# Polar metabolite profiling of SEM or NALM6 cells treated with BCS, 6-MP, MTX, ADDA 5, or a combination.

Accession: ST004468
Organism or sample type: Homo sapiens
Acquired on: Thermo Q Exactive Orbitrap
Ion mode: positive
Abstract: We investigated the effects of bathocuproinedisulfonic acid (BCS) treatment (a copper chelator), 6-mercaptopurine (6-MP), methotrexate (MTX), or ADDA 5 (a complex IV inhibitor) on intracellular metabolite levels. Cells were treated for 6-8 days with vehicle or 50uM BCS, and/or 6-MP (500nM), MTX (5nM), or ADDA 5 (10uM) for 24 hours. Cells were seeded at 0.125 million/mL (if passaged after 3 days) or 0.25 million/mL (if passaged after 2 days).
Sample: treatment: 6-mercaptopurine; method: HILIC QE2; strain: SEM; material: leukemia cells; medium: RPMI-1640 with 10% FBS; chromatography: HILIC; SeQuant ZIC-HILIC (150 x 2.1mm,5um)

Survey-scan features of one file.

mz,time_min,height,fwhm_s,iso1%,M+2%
85.076,6.12,3.6e7,12,5,-
81.045,6.12,4.2e6,9,3,-
128.118,6.12,3.8e6,12,7,-
112.087,6.12,3.6e6,30,-,-
87.092,6.12,3.6e6,12,4,-
111.092,6.12,3.1e6,13,-,-
163.098,6.12,3.1e6,49,9,-
110.071,6.12,2.9e6,17,-,-
123.079,6.12,2.7e6,7,-,-
125.084,6.12,2.6e6,31,6,-
103.087,6.12,2.5e6,29,4,-
153.113,6.12,2.4e6,58,-,-
99.055,6.12,2.4e6,9,-,-
119.082,6.12,2.1e6,16,-,-
99.079,6.12,2.1e6,7,-,-
196.060,6.12,1.9e6,20,10,-
98.071,6.14,4.9e7,6,5,-
140.082,6.14,6.9e6,20,-,-
188.071,6.17,3.0e6,20,12,-
156.072,6.19,1.2e7,6,-,-
199.108,6.22,1.8e6,22,-,-
203.103,6.24,1.1e7,32,9,11
179.093,6.24,2.6e6,72,-,-
125.082,6.24,1.7e6,9,-,-
156.072,6.27,1.6e7,7,-,-
120.066,6.27,1.1e7,10,-,-
150.058,6.27,7.1e6,13,6,-
133.032,6.27,2.2e6,18,6,-
109.063,6.27,1.6e6,15,-,-
138.049,6.29,4.7e6,19,-,-
83.060,6.29,3.9e6,49,-,-
149.082,6.29,2.9e6,29,-,-
120.066,6.34,1.4e7,18,-,-
101.071,6.36,1.2e7,10,4,-
140.082,6.36,7.6e6,10,7,-
122.071,6.36,5.2e6,57,8,3
142.098,6.36,3.9e6,9,7,-
112.087,6.36,3.7e6,12,6,-
151.098,6.36,3.5e6,62,8,-
97.076,6.36,2.6e6,31,-,-
111.092,6.36,2.5e6,16,8,9
167.093,6.36,2.3e6,44,-,-
153.077,6.36,1.8e6,18,-,-
126.103,6.39,4.1e6,53,-,-
137.082,6.39,3.7e6,38,8,-
222.097,6.39,1.7e6,26,8,-
178.109,6.39,1.6e6,66,-,-
141.066,6.46,6.5e6,18,7,-
214.071,6.46,1.6e6,34,9,-
140.082,6.53,3.8e6,6,-,-
102.055,6.56,2.4e7,26,4,-
159.076,6.56,4.0e6,10,6,-
232.081,6.56,2.0e6,35,-,-
140.082,6.61,6.6e6,9,-,-
81.045,6.61,3.2e6,9,-,-
99.075,6.61,1.8e6,10,-,-
99.079,6.61,1.6e6,9,-,-
87.092,6.80,1.9e6,6,-,-
81.045,6.80,1.6e6,8,-,-
125.090,7.08,5.2e6,13,-,-
85.076,7.10,1.6e7,13,-,-
101.071,7.10,4.5e6,13,-,-
112.087,7.10,2.8e6,18,-,-
87.092,7.10,2.2e6,8,4,-
128.118,7.10,2.2e6,8,6,-
98.071,7.15,2.1e7,14,-,-
287.087,7.18,3.0e6,19,12,-
230.186,7.18,1.6e6,8,9,-
116.071,7.25,9.1e7,18,4,-
120.066,7.25,2.4e7,16,5,-
139.050,7.25,2.5e6,6,7,-
157.061,7.28,8.4e6,13,6,-
125.090,7.33,8.8e6,12,-,-
87.092,7.33,2.8e6,7,-,-
99.079,7.33,1.9e6,7,-,-
83.060,7.33,1.9e6,7,-,-
81.045,7.33,1.7e6,6,-,-
101.071,7.35,5.1e6,4,-,-
140.082,7.35,3.8e6,7,-,-
122.084,7.38,1.9e7,18,-,-
257.077,7.38,1.1e7,12,11,-
275.087,7.38,1.1e7,12,11,-
276.071,7.38,3.8e6,12,-,-
229.082,7.38,3.3e6,12,7,-
378.139,7.38,3.2e6,9,17,-
70.065,7.38,2.1e6,9,-,-
127.050,7.38,1.9e6,13,-,-
303.082,7.38,1.9e6,27,16,-
192.050,7.38,1.8e6,6,-,-
322.076,7.40,1.7e6,16,14,-
247.092,7.43,4.5e6,9,10,-
382.134,7.43,2.4e6,7,-,-
101.071,7.45,6.8e6,6,-,-
142.098,7.45,1.8e6,4,-,-
149.082,7.45,1.6e6,6,-,-
128.118,7.48,1.7e6,12,-,-
263.076,7.53,3.6e7,19,11,2
116.071,7.53,2.6e7,4,-,-
192.108,7.53,1.1e7,12,-,-
182.081,7.53,6.9e6,6,9,-
